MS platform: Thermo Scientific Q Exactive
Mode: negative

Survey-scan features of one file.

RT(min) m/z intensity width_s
12.61 393.141 1.4e5 36
12.61 225.054 1.4e5 6
12.61 205.051 1.1e5 39
12.61 137.027 9.0e4 31
12.61 331.097 6.2e4 10
12.61 246.065 4.0e4 16
12.63 135.045 2.2e5 219
12.63 262.123 1.3e5 11
12.63 168.041 1.0e5 20
12.63 322.144 9.2e4 11
12.63 475.133 5.0e4 13
12.66 244.113 4.1e5 22
12.66 197.040 1.7e5 20
12.66 289.050 1.2e5 14
12.66 298.099 9.8e4 9
12.66 145.030 8.1e4 21
12.66 140.963 7.8e4 17
12.66 207.058 7.3e4 16
12.68 186.103 2.5e5 58
12.68 221.159 1.1e5 11
12.68 285.001 1.1e5 17
12.68 377.130 8.5e4 9
12.68 346.116 7.5e4 9
12.68 165.050 6.0e4 64
12.68 248.198 5.9e4 10
12.68 392.140 5.3e4 14
12.68 134.866 4.6e4 32
12.68 157.024 4.1e4 47
12.70 245.043 3.0e5 9
12.70 87.045 2.0e5 82
12.70 116.972 1.8e5 45
12.70 236.045 5.6e4 22
12.70 116.035 4.9e4 24
12.70 183.004 4.8e4 139
12.73 234.048 1.7e5 19
12.75 219.037 9.0e4 19
12.75 220.949 7.6e4 9
12.75 173.082 6.2e4 10
12.75 247.948 5.7e4 9
12.78 118.969 5.9e4 33
